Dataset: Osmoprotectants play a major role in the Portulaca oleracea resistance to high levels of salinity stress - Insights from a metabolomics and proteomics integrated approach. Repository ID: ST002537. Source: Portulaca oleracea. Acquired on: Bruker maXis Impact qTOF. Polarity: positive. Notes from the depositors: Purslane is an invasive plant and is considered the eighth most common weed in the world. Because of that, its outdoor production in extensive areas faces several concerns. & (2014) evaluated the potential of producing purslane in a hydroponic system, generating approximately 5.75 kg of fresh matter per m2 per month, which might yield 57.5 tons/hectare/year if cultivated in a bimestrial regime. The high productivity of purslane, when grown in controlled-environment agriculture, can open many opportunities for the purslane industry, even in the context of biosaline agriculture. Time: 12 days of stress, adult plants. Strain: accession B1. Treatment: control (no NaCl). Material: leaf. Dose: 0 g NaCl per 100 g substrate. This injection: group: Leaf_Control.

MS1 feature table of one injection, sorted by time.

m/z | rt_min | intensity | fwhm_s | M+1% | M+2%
826.565 | 1.60 | 9.4e2 | 11 | - | -
379.281 | 1.62 | 1.3e3 | 4 | - | -
789.514 | 1.63 | 9.9e2 | 5 | - | -
663.453 | 1.63 | 9.8e2 | 14 | - | -
300.203 | 1.63 | 8.3e2 | 5 | - | -
781.059 | 1.63 | 7.9e2 | 7 | - | -
505.854 | 1.63 | 1.0e3 | 28 | - | -
815.529 | 1.64 | 8.8e2 | 6 | - | -
325.201 | 1.64 | 8.8e2 | 4 | - | -
356.910 | 1.66 | 1.5e3 | 14 | - | -
1002.600 | 1.66 | 8.8e2 | 4 | - | -
856.524 | 1.67 | 1.5e3 | 4 | - | -
925.666 | 1.67 | 7.8e2 | 7 | - | -
954.679 | 1.68 | 8.7e2 | 6 | - | -
520.357 | 1.68 | 9.6e2 | 6 | - | -
804.540 | 1.69 | 1.5e3 | 5 | - | -
300.898 | 1.69 | 1.0e3 | 4 | - | -
739.538 | 1.69 | 9.0e2 | 4 | - | -
424.897 | 1.70 | 1.3e3 | 36 | - | -
331.924 | 1.70 | 1.0e3 | 39 | - | -
550.630 | 1.70 | 9.3e2 | 7 | - | -
751.537 | 1.70 | 9.3e2 | 10 | - | -
640.386 | 1.71 | 1.4e3 | 10 | - | -
378.900 | 1.72 | 8.5e2 | 6 | - | -
641.385 | 1.73 | 9.8e2 | 5 | - | -
325.201 | 1.73 | 9.2e2 | 5 | - | -
830.556 | 1.74 | 9.4e2 | 5 | - | -
489.806 | 1.75 | 1.7e3 | 8 | - | -
587.358 | 1.75 | 1.2e3 | 72 | - | -
738.508 | 1.77 | 1.6e3 | 5 | 51 | -
371.103 | 1.77 | 8.3e2 | 8 | - | -
788.545 | 1.78 | 8.6e2 | 3 | - | -
372.886 | 1.78 | 1.2e3 | 15 | - | -
315.157 | 1.78 | 1.1e3 | 16 | - | -
431.243 | 1.78 | 9.6e2 | 9 | - | -
663.456 | 1.78 | 8.4e2 | 10 | - | -
363.311 | 1.79 | 9.3e2 | 4 | - | -
379.319 | 1.80 | 1.1e3 | 3 | - | -
896.640 | 1.80 | 8.1e2 | 9 | 99 | -
341.305 | 1.81 | 8.0e2 | 5 | - | -
359.316 | 1.82 | 1.6e3 | 9 | - | -
360.324 | 1.82 | 9.5e2 | 10 | - | -
813.512 | 1.83 | 1.2e3 | 7 | - | -
301.212 | 1.83 | 9.9e2 | 4 | - | -
438.379 | 1.83 | 9.8e2 | 17 | - | -
808.556 | 1.83 | 9.3e2 | 8 | - | -
368.426 | 1.83 | 1.3e3 | 15 | - | -
436.279 | 1.83 | 8.8e2 | 7 | - | -
959.965 | 1.83 | 8.5e2 | 13 | - | -
310.312 | 1.86 | 1.5e3 | 4 | - | -
397.273 | 1.86 | 1.1e3 | 9 | - | -
473.830 | 1.86 | 9.2e2 | 18 | - | -
439.342 | 1.87 | 1.0e3 | 3 | - | -
624.413 | 1.87 | 9.8e2 | 4 | - | -
867.621 | 1.87 | 9.7e2 | 5 | - | -
816.585 | 1.88 | 1.3e3 | 10 | - | -
299.258 | 1.88 | 8.2e2 | 10 | - | -
526.430 | 1.88 | 8.7e2 | 4 | - | -
325.201 | 1.88 | 8.6e2 | 15 | - | -
362.926 | 1.89 | 1.5e3 | 46 | - | -
587.438 | 1.89 | 9.4e2 | 5 | - | -
840.547 | 1.90 | 1.6e3 | 6 | 62 | -
424.897 | 1.90 | 9.6e2 | 15 | - | -
758.886 | 1.90 | 8.1e2 | 14 | - | -
322.916 | 1.91 | 9.3e2 | 16 | - | -
780.559 | 1.91 | 8.6e2 | 9 | - | -
838.601 | 1.92 | 8.8e2 | 35 | - | -
897.143 | 1.92 | 8.7e2 | 10 | - | -
604.836 | 1.92 | 8.2e2 | 5 | - | -
845.502 | 1.93 | 1.8e3 | 7 | 71 | -
810.080 | 1.93 | 8.7e2 | 3 | - | -
861.477 | 1.93 | 1.1e3 | 9 | - | -
925.663 | 1.94 | 1.0e3 | 8 | - | -
715.431 | 1.95 | 1.1e3 | 4 | - | -
345.135 | 1.95 | 9.4e2 | 8 | - | -
790.525 | 1.96 | 8.8e2 | 5 | - | -
300.896 | 1.96 | 8.7e2 | 13 | - | -
306.894 | 1.97 | 9.7e2 | 12 | - | -
372.887 | 1.97 | 7.9e2 | 3 | - | -
415.273 | 1.98 | 1.1e3 | 8 | - | -
681.495 | 1.98 | 1.2e3 | 18 | - | -
967.580 | 1.99 | 1.3e3 | 7 | - | -
723.019 | 1.99 | 9.9e2 | 7 | - | -
803.544 | 1.99 | 9.8e2 | 3 | - | -
325.310 | 2.00 | 1.3e3 | 4 | - | -
424.363 | 2.01 | 8.7e2 | 5 | - | -
408.311 | 2.01 | 8.5e2 | 4 | - | -
308.194 | 2.01 | 8.4e2 | 8 | - | -
571.471 | 2.02 | 1.7e3 | 6 | 57 | -
839.495 | 2.02 | 1.3e3 | 5 | - | -
968.583 | 2.02 | 1.2e3 | 6 | - | -
765.469 | 2.02 | 9.3e2 | 5 | - | -
310.311 | 2.02 | 8.1e2 | 2 | - | -
743.486 | 2.03 | 1.8e3 | 6 | 55 | -
339.346 | 2.03 | 1.3e3 | 55 | - | -
322.916 | 2.03 | 1.1e3 | 4 | - | -
1101.503 | 2.03 | 1.0e3 | 7 | - | -
1231.515 | 2.03 | 8.4e2 | 5 | - | -
436.278 | 2.04 | 1.1e3 | 19 | - | -
615.457 | 2.04 | 1.0e3 | 3 | - | -
297.242 | 2.04 | 9.7e2 | 26 | - | -
464.380 | 2.04 | 9.1e2 | 3 | - | -
1194.459 | 2.04 | 8.2e2 | 3 | - | -
613.482 | 2.05 | 1.8e3 | 5 | - | -
463.378 | 2.05 | 1.6e3 | 7 | - | -
614.485 | 2.05 | 1.5e3 | 6 | - | -
971.536 | 2.05 | 1.5e3 | 6 | 58 | -
461.364 | 2.05 | 1.4e3 | 17 | - | -
479.373 | 2.05 | 1.4e3 | 11 | - | -
960.296 | 2.05 | 1.2e3 | 4 | - | -
966.579 | 2.05 | 1.1e3 | 5 | - | -
1164.535 | 2.05 | 1.1e3 | 6 | - | -
1030.541 | 2.05 | 1.0e3 | 4 | 75 | -
359.316 | 2.05 | 9.6e2 | 9 | - | -
797.578 | 2.05 | 9.3e2 | 3 | - | -
1005.567 | 2.05 | 8.7e2 | 4 | - | -
960.357 | 2.06 | 1.8e3 | 4 | - | -
775.535 | 2.06 | 1.7e3 | 5 | 77 | -
860.555 | 2.06 | 1.5e3 | 6 | 67 | -
961.029 | 2.06 | 1.1e3 | 3 | - | -
720.190 | 2.06 | 9.5e2 | 2 | - | -
1043.526 | 2.07 | 1.7e3 | 6 | 71 | 42
1111.515 | 2.07 | 1.2e3 | 6 | 91 | -
1058.492 | 2.07 | 1.1e3 | 4 | 100 | -
955.395 | 2.07 | 8.7e2 | 2 | - | -
1021.541 | 2.07 | 1.7e3 | 7 | 61 | -
990.500 | 2.07 | 1.6e3 | 5 | 80 | -
1163.533 | 2.07 | 1.5e3 | 6 | - | -
955.185 | 2.07 | 1.1e3 | 15 | - | -
409.382 | 2.07 | 9.6e2 | 7 | - | -
1126.474 | 2.07 | 8.3e2 | 5 | - | -
1102.502 | 2.07 | 7.9e2 | 4 | - | -
307.264 | 2.08 | 1.4e3 | 5 | - | -
1029.562 | 2.08 | 1.3e3 | 6 | - | -
549.408 | 2.08 | 1.1e3 | 64 | - | -
833.519 | 2.09 | 1.6e3 | 6 | - | -
324.153 | 2.10 | 9.2e2 | 21 | - | -
482.405 | 2.10 | 8.6e2 | 11 | - | -
855.500 | 2.11 | 1.0e3 | 6 | - | -
877.480 | 2.11 | 8.2e2 | 2 | - | -
435.351 | 2.12 | 1.0e3 | 8 | - | -
284.958 | 2.13 | 1.3e3 | 12 | - | -
356.908 | 2.13 | 1.2e3 | 5 | - | -
299.258 | 2.13 | 1.1e3 | 8 | - | -
470.333 | 2.13 | 9.8e2 | 19 | - | -
818.556 | 2.13 | 9.2e2 | 5 | - | -
1042.251 | 2.14 | 8.6e2 | 3 | - | -
468.390 | 2.15 | 9.4e2 | 27 | - | -
573.488 | 2.17 | 1.2e3 | 11 | - | -
758.886 | 2.17 | 9.5e2 | 16 | - | -
896.643 | 2.17 | 8.2e2 | 12 | - | -
717.448 | 2.17 | 1.5e3 | 5 | - | -
695.466 | 2.17 | 1.2e3 | 9 | - | -
1210.815 | 2.17 | 1.2e3 | 6 | 88 | -
593.277 | 2.17 | 1.0e3 | 3 | - | -
739.206 | 2.17 | 9.4e2 | 8 | - | -
1231.744 | 2.17 | 8.3e2 | 5 | - | -
742.539 | 2.18 | 1.5e3 | 5 | 56 | -
329.244 | 2.19 | 1.0e3 | 6 | - | -
935.573 | 2.19 | 9.4e2 | 5 | - | -
317.246 | 2.19 | 8.9e2 | 4 | - | -
315.156 | 2.20 | 9.8e2 | 14 | - | -
300.897 | 2.21 | 9.0e2 | 17 | - | -
362.926 | 2.22 | 1.3e3 | 20 | - | -
867.622 | 2.22 | 1.1e3 | 3 | - | -
431.241 | 2.22 | 1.0e3 | 8 | - | -
303.304 | 2.22 | 9.9e2 | 2 | - | -
778.234 | 2.22 | 9.8e2 | 12 | - | -
663.454 | 2.22 | 9.2e2 | 15 | - | -
330.176 | 2.22 | 8.1e2 | 10 | - | -
299.161 | 2.23 | 8.2e2 | 3 | - | -
1222.994 | 2.23 | 7.8e2 | 14 | - | -
836.556 | 2.24 | 1.0e3 | 5 | - | -
310.914 | 2.25 | 1.4e3 | 19 | - | -
925.662 | 2.26 | 9.7e2 | 9 | - | -
751.536 | 2.26 | 9.4e2 | 5 | - | -
492.839 | 2.26 | 9.2e2 | 4 | - | -
356.910 | 2.27 | 1.5e3 | 19 | - | -
868.123 | 2.27 | 8.8e2 | 12 | - | -
471.796 | 2.27 | 1.0e3 | 9 | - | -
554.436 | 2.27 | 8.8e2 | 6 | - | -
592.424 | 2.27 | 8.6e2 | 10 | - | -
533.415 | 2.27 | 7.9e2 | 5 | - | -
599.447 | 2.28 | 1.7e3 | 8 | 47 | -
460.365 | 2.28 | 1.3e3 | 9 | - | -
371.228 | 2.28 | 7.9e2 | 3 | - | -
567.421 | 2.29 | 1.0e3 | 7 | - | -
955.187 | 2.29 | 9.1e2 | 11 | - | -
926.164 | 2.29 | 7.8e2 | 10 | - | -
591.419 | 2.30 | 1.8e3 | 8 | - | -
476.366 | 2.30 | 1.4e3 | 9 | - | -
477.369 | 2.30 | 9.6e2 | 7 | - | -
739.874 | 2.30 | 7.9e2 | 5 | - | -
459.363 | 2.31 | 1.6e3 | 9 | - | -
1029.574 | 2.31 | 1.2e3 | 5 | 67 | -
345.258 | 2.31 | 1.1e3 | 9 | - | -
1097.564 | 2.31 | 9.0e2 | 4 | - | -
429.317 | 2.32 | 1.0e3 | 6 | - | -
725.564 | 2.32 | 9.2e2 | 14 | - | -
777.900 | 2.32 | 8.0e2 | 4 | - | -
